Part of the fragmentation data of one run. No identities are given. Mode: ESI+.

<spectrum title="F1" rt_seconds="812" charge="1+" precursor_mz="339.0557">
<peakList>
<peak mz="339.052" intensity="9999"/>
<peak mz="307.191" intensity="6928"/>
<peak mz="80.046" intensity="4133"/>
<peak mz="279.122" intensity="3415"/>
<peak mz="274.928" intensity="2893"/>
<peak mz="321.192" intensity="2805"/>
<peak mz="293.031" intensity="2724"/>
<peak mz="99.097" intensity="2710"/>
<peak mz="80.950" intensity="2690"/>
<peak mz="119.087" intensity="2473"/>
</peakList>
</spectrum>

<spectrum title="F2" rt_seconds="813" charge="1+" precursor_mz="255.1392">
<peakList>
<peak mz="223.097" intensity="9999"/>
<peak mz="57.070" intensity="9850"/>
<peak mz="71.084" intensity="8659"/>
<peak mz="190.971" intensity="8042"/>
<peak mz="181.087" intensity="7888"/>
<peak mz="151.112" intensity="6782"/>
<peak mz="95.088" intensity="6767"/>
<peak mz="181.157" intensity="6429"/>
<peak mz="84.960" intensity="6040"/>
<peak mz="209.901" intensity="5542"/>
</peakList>
</spectrum>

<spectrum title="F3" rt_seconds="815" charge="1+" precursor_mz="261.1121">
<peakList>
<peak mz="261.108" intensity="9999"/>
<peak mz="179.036" intensity="6650"/>
<peak mz="199.063" intensity="6220"/>
<peak mz="197.024" intensity="3044"/>
<peak mz="205.030" intensity="3000"/>
<peak mz="207.104" intensity="2707"/>
<peak mz="199.018" intensity="2622"/>
<peak mz="88.079" intensity="2381"/>
<peak mz="121.063" intensity="2242"/>
<peak mz="183.069" intensity="1988"/>
</peakList>
</spectrum>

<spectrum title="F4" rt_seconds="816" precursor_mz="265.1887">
<peakList>
<peak mz="265.189" intensity="9999"/>
<peak mz="177.110" intensity="1160"/>
<peak mz="205.002" intensity="964"/>
<peak mz="195.072" intensity="734"/>
<peak mz="221.047" intensity="669"/>
<peak mz="201.019" intensity="618"/>
<peak mz="233.918" intensity="610"/>
<peak mz="249.952" intensity="543"/>
<peak mz="247.170" intensity="478"/>
<peak mz="247.048" intensity="365"/>
</peakList>
</spectrum>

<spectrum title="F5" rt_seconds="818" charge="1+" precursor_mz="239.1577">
<peakList>
<peak mz="174.953" intensity="9999"/>
<peak mz="144.935" intensity="5214"/>
<peak mz="85.066" intensity="4343"/>
<peak mz="174.933" intensity="4289"/>
<peak mz="151.149" intensity="4253"/>
<peak mz="198.890" intensity="3393"/>
<peak mz="59.052" intensity="3337"/>
<peak mz="239.158" intensity="3249"/>
<peak mz="166.942" intensity="3064"/>
<peak mz="57.072" intensity="2563"/>
</peakList>
</spectrum>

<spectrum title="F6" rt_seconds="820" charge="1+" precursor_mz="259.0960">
<peakList>
<peak mz="209.909" intensity="9999"/>
<peak mz="197.032" intensity="6904"/>
<peak mz="194.854" intensity="6757"/>
<peak mz="213.092" intensity="6137"/>
<peak mz="213.914" intensity="5566"/>
<peak mz="84.960" intensity="5322"/>
<peak mz="241.081" intensity="4541"/>
<peak mz="108.045" intensity="4257"/>
<peak mz="194.936" intensity="3994"/>
<peak mz="208.970" intensity="2885"/>
</peakList>
</spectrum>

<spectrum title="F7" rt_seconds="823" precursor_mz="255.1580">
<peakList>
<peak mz="255.159" intensity="9999"/>
<peak mz="222.973" intensity="5288"/>
<peak mz="222.946" intensity="3149"/>
<peak mz="237.073" intensity="2710"/>
<peak mz="200.014" intensity="2561"/>
<peak mz="57.069" intensity="2378"/>
<peak mz="241.105" intensity="1808"/>
<peak mz="195.135" intensity="1290"/>
<peak mz="237.186" intensity="951"/>
<peak mz="190.908" intensity="894"/>
</peakList>
</spectrum>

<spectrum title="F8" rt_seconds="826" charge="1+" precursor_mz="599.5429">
<peakList>
<peak mz="282.262" intensity="9999"/>
<peak mz="326.288" intensity="1748"/>
<peak mz="300.289" intensity="965"/>
<peak mz="281.263" intensity="859"/>
<peak mz="283.262" intensity="710"/>
<peak mz="581.529" intensity="684"/>
<peak mz="166.088" intensity="432"/>
<peak mz="102.070" intensity="342"/>
<peak mz="83.049" intensity="253"/>
<peak mz="126.054" intensity="252"/>
</peakList>
</spectrum>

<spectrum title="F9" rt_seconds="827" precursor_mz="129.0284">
<peakList>
<peak mz="129.031" intensity="9999"/>
<peak mz="97.004" intensity="3000"/>
<peak mz="100.933" intensity="1885"/>
<peak mz="84.960" intensity="1446"/>
<peak mz="119.936" intensity="817"/>
<peak mz="109.027" intensity="746"/>
<peak mz="85.021" intensity="198"/>
<peak mz="119.957" intensity="133"/>
<peak mz="111.057" intensity="84"/>
<peak mz="84.991" intensity="72"/>
</peakList>
</spectrum>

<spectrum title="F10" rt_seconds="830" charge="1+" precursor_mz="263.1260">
<peakList>
<peak mz="198.940" intensity="9999"/>
<peak mz="95.087" intensity="5224"/>
<peak mz="154.945" intensity="4870"/>
<peak mz="263.128" intensity="3481"/>
<peak mz="187.059" intensity="2408"/>
<peak mz="58.961" intensity="2385"/>
<peak mz="184.902" intensity="2290"/>
<peak mz="81.000" intensity="1898"/>
<peak mz="156.888" intensity="1725"/>
<peak mz="200.958" intensity="1540"/>
</peakList>
</spectrum>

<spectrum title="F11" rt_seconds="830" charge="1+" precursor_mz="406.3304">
<peakList>
<peak mz="406.336" intensity="9999"/>
<peak mz="300.291" intensity="2334"/>
<peak mz="256.266" intensity="1919"/>
<peak mz="344.299" intensity="1299"/>
<peak mz="388.320" intensity="848"/>
<peak mz="89.022" intensity="471"/>
<peak mz="362.330" intensity="332"/>
<peak mz="326.290" intensity="324"/>
<peak mz="361.034" intensity="317"/>
<peak mz="190.112" intensity="314"/>
</peakList>
</spectrum>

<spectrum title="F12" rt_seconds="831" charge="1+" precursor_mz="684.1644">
<peakList>
<peak mz="638.160" intensity="9999"/>
<peak mz="594.171" intensity="4133"/>
<peak mz="521.139" intensity="2663"/>
<peak mz="639.157" intensity="558"/>
<peak mz="498.150" intensity="507"/>
<peak mz="579.143" intensity="366"/>
<peak mz="656.160" intensity="347"/>
<peak mz="164.064" intensity="316"/>
<peak mz="674.566" intensity="243"/>
</peakList>
</spectrum>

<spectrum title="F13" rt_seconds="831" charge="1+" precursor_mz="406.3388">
<peakList>
<peak mz="300.290" intensity="9999"/>
<peak mz="344.299" intensity="3440"/>
<peak mz="388.305" intensity="1584"/>
<peak mz="388.322" intensity="1518"/>
<peak mz="256.264" intensity="1375"/>
<peak mz="282.261" intensity="1213"/>
<peak mz="360.052" intensity="603"/>
<peak mz="276.868" intensity="597"/>
<peak mz="70.063" intensity="450"/>
<peak mz="301.296" intensity="445"/>
</peakList>
</spectrum>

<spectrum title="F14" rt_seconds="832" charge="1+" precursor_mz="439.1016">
<peakList>
<peak mz="439.103" intensity="9999"/>
<peak mz="406.946" intensity="2066"/>
<peak mz="163.072" intensity="1583"/>
<peak mz="321.175" intensity="1581"/>
<peak mz="177.111" intensity="1545"/>
<peak mz="133.087" intensity="1543"/>
<peak mz="207.063" intensity="1335"/>
<peak mz="392.879" intensity="1333"/>
<peak mz="393.017" intensity="1140"/>
<peak mz="189.038" intensity="803"/>
</peakList>
</spectrum>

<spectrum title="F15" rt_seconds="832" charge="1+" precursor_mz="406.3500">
<peakList>
<peak mz="406.351" intensity="9999"/>
<peak mz="300.291" intensity="2060"/>
<peak mz="344.317" intensity="1065"/>
<peak mz="344.298" intensity="799"/>
<peak mz="256.264" intensity="557"/>
<peak mz="301.294" intensity="335"/>
<peak mz="388.322" intensity="267"/>
<peak mz="326.285" intensity="232"/>
<peak mz="375.056" intensity="185"/>
<peak mz="70.062" intensity="176"/>
</peakList>
</spectrum>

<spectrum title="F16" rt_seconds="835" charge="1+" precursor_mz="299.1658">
<peakList>
<peak mz="85.063" intensity="9999"/>
<peak mz="191.122" intensity="8832"/>
<peak mz="249.919" intensity="7851"/>
<peak mz="71.046" intensity="6454"/>
<peak mz="175.145" intensity="5922"/>
<peak mz="99.042" intensity="5292"/>
<peak mz="234.961" intensity="5244"/>
<peak mz="101.094" intensity="4836"/>
<peak mz="234.980" intensity="4772"/>
<peak mz="278.885" intensity="4772"/>
</peakList>
</spectrum>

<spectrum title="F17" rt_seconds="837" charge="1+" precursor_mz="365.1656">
<peakList>
<peak mz="271.138" intensity="9999"/>
<peak mz="277.075" intensity="9325"/>
<peak mz="333.139" intensity="4758"/>
<peak mz="333.206" intensity="2741"/>
<peak mz="125.060" intensity="1954"/>
<peak mz="333.221" intensity="1950"/>
<peak mz="221.011" intensity="1511"/>
<peak mz="332.955" intensity="1440"/>
<peak mz="314.122" intensity="1188"/>
<peak mz="302.908" intensity="1058"/>
</peakList>
</spectrum>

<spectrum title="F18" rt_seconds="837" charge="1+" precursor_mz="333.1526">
<peakList>
<peak mz="256.995" intensity="9999"/>
<peak mz="271.139" intensity="6405"/>
<peak mz="255.106" intensity="5671"/>
<peak mz="242.248" intensity="3544"/>
<peak mz="211.151" intensity="3139"/>
<peak mz="185.126" intensity="2801"/>
<peak mz="227.252" intensity="2787"/>
<peak mz="259.090" intensity="2563"/>
<peak mz="179.138" intensity="2562"/>
<peak mz="272.994" intensity="2378"/>
</peakList>
</spectrum>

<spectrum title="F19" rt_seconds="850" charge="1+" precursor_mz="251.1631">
<peakList>
<peak mz="251.165" intensity="9999"/>
<peak mz="109.101" intensity="7499"/>
<peak mz="101.041" intensity="6435"/>
<peak mz="116.932" intensity="4685"/>
<peak mz="221.976" intensity="4482"/>
<peak mz="233.151" intensity="3903"/>
<peak mz="232.958" intensity="3859"/>
<peak mz="205.017" intensity="3794"/>
<peak mz="135.118" intensity="3786"/>
<peak mz="154.976" intensity="3645"/>
</peakList>
</spectrum>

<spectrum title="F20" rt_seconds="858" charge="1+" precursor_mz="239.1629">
<peakList>
<peak mz="239.163" intensity="9999"/>
<peak mz="162.948" intensity="6635"/>
<peak mz="160.941" intensity="3264"/>
<peak mz="176.922" intensity="2910"/>
<peak mz="123.118" intensity="904"/>
<peak mz="163.004" intensity="156"/>
</peakList>
</spectrum>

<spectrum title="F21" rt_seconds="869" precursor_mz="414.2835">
<peakList>
<peak mz="414.281" intensity="9999"/>
<peak mz="119.086" intensity="3266"/>
<peak mz="397.261" intensity="2995"/>
<peak mz="341.200" intensity="1977"/>
<peak mz="348.937" intensity="1080"/>
<peak mz="378.406" intensity="1017"/>
<peak mz="221.138" intensity="615"/>
<peak mz="133.067" intensity="604"/>
<peak mz="117.093" intensity="588"/>
<peak mz="369.969" intensity="545"/>
</peakList>
</spectrum>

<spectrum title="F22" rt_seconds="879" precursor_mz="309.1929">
<peakList>
<peak mz="309.194" intensity="9999"/>
<peak mz="221.138" intensity="5810"/>
<peak mz="177.114" intensity="5366"/>
<peak mz="243.151" intensity="5068"/>
<peak mz="133.085" intensity="3603"/>
<peak mz="124.082" intensity="2988"/>
<peak mz="188.101" intensity="1820"/>
<peak mz="265.161" intensity="1669"/>
<peak mz="280.149" intensity="1437"/>
<peak mz="286.169" intensity="1102"/>
</peakList>
</spectrum>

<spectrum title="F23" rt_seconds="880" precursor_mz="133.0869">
<peakList>
<peak mz="101.010" intensity="9999"/>
<peak mz="133.087" intensity="4309"/>
<peak mz="88.969" intensity="1573"/>
<peak mz="68.983" intensity="1133"/>
<peak mz="89.059" intensity="407"/>
<peak mz="73.028" intensity="343"/>
</peakList>
</spectrum>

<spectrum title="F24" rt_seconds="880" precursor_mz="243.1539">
<peakList>
<peak mz="199.126" intensity="9999"/>
<peak mz="243.150" intensity="2995"/>
<peak mz="177.113" intensity="1742"/>
<peak mz="155.096" intensity="1490"/>
<peak mz="221.143" intensity="1057"/>
<peak mz="89.060" intensity="989"/>
<peak mz="199.179" intensity="286"/>
<peak mz="90.059" intensity="222"/>
<peak mz="210.937" intensity="200"/>
</peakList>
</spectrum>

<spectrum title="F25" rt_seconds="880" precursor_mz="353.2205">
<peakList>
<peak mz="353.221" intensity="9999"/>
<peak mz="221.140" intensity="8378"/>
<peak mz="309.695" intensity="3125"/>
<peak mz="323.873" intensity="2859"/>
<peak mz="324.200" intensity="2778"/>
<peak mz="243.153" intensity="2505"/>
<peak mz="265.164" intensity="2353"/>
<peak mz="236.252" intensity="2344"/>
<peak mz="295.184" intensity="1981"/>
<peak mz="309.191" intensity="1958"/>
</peakList>
</spectrum>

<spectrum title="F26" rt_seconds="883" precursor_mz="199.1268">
<peakList>
<peak mz="199.125" intensity="9999"/>
<peak mz="89.061" intensity="4431"/>
<peak mz="124.083" intensity="4194"/>
<peak mz="87.042" intensity="4130"/>
<peak mz="133.083" intensity="3130"/>
<peak mz="97.101" intensity="1633"/>
<peak mz="80.055" intensity="1476"/>
<peak mz="111.074" intensity="1442"/>
<peak mz="155.096" intensity="1377"/>
<peak mz="123.026" intensity="1299"/>
</peakList>
</spectrum>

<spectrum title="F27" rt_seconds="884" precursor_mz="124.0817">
<peakList>
<peak mz="73.028" intensity="9999"/>
<peak mz="58.041" intensity="6616"/>
<peak mz="102.066" intensity="3750"/>
<peak mz="80.054" intensity="2247"/>
<peak mz="124.079" intensity="776"/>
<peak mz="58.070" intensity="249"/>
</peakList>
</spectrum>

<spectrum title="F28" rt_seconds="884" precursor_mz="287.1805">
<peakList>
<peak mz="243.150" intensity="9999"/>
<peak mz="133.088" intensity="5561"/>
<peak mz="155.096" intensity="4816"/>
<peak mz="199.126" intensity="4514"/>
<peak mz="177.115" intensity="4443"/>
<peak mz="146.098" intensity="4177"/>
<peak mz="221.140" intensity="3276"/>
<peak mz="271.120" intensity="2756"/>
<peak mz="265.168" intensity="2265"/>
<peak mz="213.787" intensity="2201"/>
</peakList>
</spectrum>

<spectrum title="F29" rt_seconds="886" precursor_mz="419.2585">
<peakList>
<peak mz="419.258" intensity="9999"/>
<peak mz="331.202" intensity="5156"/>
<peak mz="397.246" intensity="3374"/>
<peak mz="177.112" intensity="3332"/>
<peak mz="380.995" intensity="3108"/>
<peak mz="397.752" intensity="3010"/>
<peak mz="404.907" intensity="3008"/>
<peak mz="375.236" intensity="2688"/>
<peak mz="375.904" intensity="2629"/>
<peak mz="199.124" intensity="2418"/>
</peakList>
</spectrum>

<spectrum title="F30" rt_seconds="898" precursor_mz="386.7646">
<peakList>
<peak mz="386.763" intensity="9999"/>
<peak mz="342.213" intensity="637"/>
<peak mz="257.156" intensity="496"/>
<peak mz="372.209" intensity="470"/>
<peak mz="353.206" intensity="465"/>
<peak mz="320.919" intensity="451"/>
<peak mz="295.197" intensity="437"/>
<peak mz="258.160" intensity="380"/>
<peak mz="221.144" intensity="299"/>
<peak mz="371.414" intensity="289"/>
</peakList>
</spectrum>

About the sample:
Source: Mus musculus
Acquired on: 6545 Q-TOF LC/MS
Sample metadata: extract: chloroform-methanol-water (1:3:1); health: ARDS (acute respiratory distress syndrome); material: bronchoalveolar lavage fluid; latitude and longitude as deposited: 40.00 N, 83.02 W; treatment: LPS, no vesicle treatment
Study: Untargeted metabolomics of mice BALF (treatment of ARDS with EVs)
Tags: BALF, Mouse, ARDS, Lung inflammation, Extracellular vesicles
